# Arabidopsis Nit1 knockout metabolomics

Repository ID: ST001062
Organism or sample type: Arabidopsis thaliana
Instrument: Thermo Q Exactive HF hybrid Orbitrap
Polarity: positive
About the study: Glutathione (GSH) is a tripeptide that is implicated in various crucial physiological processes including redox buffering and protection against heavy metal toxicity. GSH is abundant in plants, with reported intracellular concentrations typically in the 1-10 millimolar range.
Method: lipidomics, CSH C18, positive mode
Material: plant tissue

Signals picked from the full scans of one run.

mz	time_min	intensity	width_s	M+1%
201.089	0.41	4.8e5	3	-
132.102	0.42	2.6e6	3	-
151.035	0.42	2.1e6	3	-
189.052	0.42	1.7e6	2	-
205.097	0.42	1.1e6	4	-
233.079	0.42	9.2e5	2	-
148.114	0.42	8.8e5	2	-
188.071	0.42	8.7e5	4	-
170.066	0.42	8.1e5	2	-
258.074	0.42	7.7e5	4	-
203.014	0.42	6.1e5	2	-
189.160	0.42	6.0e5	2	-
129.037	0.43	2.0e6	2	-
220.118	0.43	1.9e6	3	-
147.047	0.43	9.2e5	4	-
198.035	0.43	8.8e5	2	-
170.004	0.43	8.3e5	2	-
139.050	0.43	7.3e5	2	-
195.123	0.43	6.9e5	3	-
164.074	0.43	6.7e5	3	-
160.079	0.43	4.1e6	3	8
191.121	0.43	9.2e5	2	-
147.063	0.43	4.8e5	3	-
305.100	0.44	1.4e6	4	-
275.043	0.44	1.0e6	3	-
200.074	0.44	9.6e5	2	-
277.032	0.44	9.0e5	2	-
316.212	0.44	6.3e5	2	-
156.077	0.44	5.5e5	6	-
483.107	0.44	5.4e5	1	-
259.048	0.45	4.3e6	2	10
392.074	0.45	3.2e6	2	17
130.065	0.45	2.8e6	4	11
358.113	0.45	2.5e6	4	13
427.173	0.45	2.2e6	2	23
349.126	0.45	2.0e6	2	-
344.053	0.45	1.2e6	2	-
386.158	0.45	1.1e6	2	-
173.058	0.45	1.1e6	2	-
387.142	0.45	1.1e6	2	-
374.121	0.45	9.5e5	2	-
267.111	0.45	9.2e5	2	-
423.142	0.45	9.1e5	2	-
368.206	0.45	8.9e5	2	-
323.053	0.45	8.7e5	2	-
353.171	0.45	7.3e5	2	38
309.132	0.45	5.8e5	3	-
370.121	0.45	5.8e5	2	-
226.084	0.45	5.6e5	1	-
407.147	0.45	4.9e5	2	-
192.066	0.45	4.7e6	2	12
404.192	0.45	4.4e6	2	19
191.143	0.45	4.2e6	2	12
221.092	0.45	4.1e6	2	14
188.110	0.45	3.8e6	2	7
209.154	0.45	3.6e6	2	13
406.208	0.45	3.5e6	2	24
387.202	0.45	3.2e6	2	23
371.207	0.45	3.0e6	2	25
335.160	0.45	3.0e6	2	20
225.149	0.45	2.9e6	2	16
133.101	0.45	2.8e6	2	11
561.305	0.45	2.7e6	2	33
829.232	0.45	2.6e6	2	46
319.116	0.45	2.6e6	2	-
575.176	0.45	2.3e6	2	30
808.303	0.45	2.1e6	2	42
406.244	0.45	1.9e6	2	-
564.221	0.45	1.9e6	2	30
239.091	0.45	1.8e6	2	-
439.137	0.45	1.8e6	2	17
189.128	0.45	1.6e6	2	16
137.096	0.45	1.6e6	2	-
380.192	0.45	1.5e6	2	16
399.153	0.45	1.5e6	2	-
526.265	0.45	1.4e6	2	25
503.322	0.45	1.4e6	2	-
365.171	0.45	1.4e6	2	35
369.191	0.45	1.3e6	2	-
363.142	0.45	1.3e6	2	-
401.122	0.45	1.3e6	1	-
416.264	0.45	1.2e6	2	-
305.150	0.45	1.2e6	2	-
535.181	0.45	9.8e5	2	32
302.123	0.45	9.4e5	2	-
371.147	0.45	9.4e5	2	-
321.145	0.45	8.6e5	2	-
523.348	0.45	8.3e5	2	-
163.112	0.45	8.2e5	2	-
149.096	0.45	7.9e5	2	-
397.126	0.45	7.9e5	2	-
348.202	0.45	7.9e5	2	-
135.117	0.45	7.9e5	2	-
403.127	0.45	7.7e5	1	-
257.102	0.45	7.5e5	2	-
610.213	0.45	7.1e5	2	-
170.118	0.45	6.9e5	2	-
328.197	0.45	6.8e5	2	-
180.069	0.45	6.7e5	2	-
307.263	0.45	6.6e5	2	-
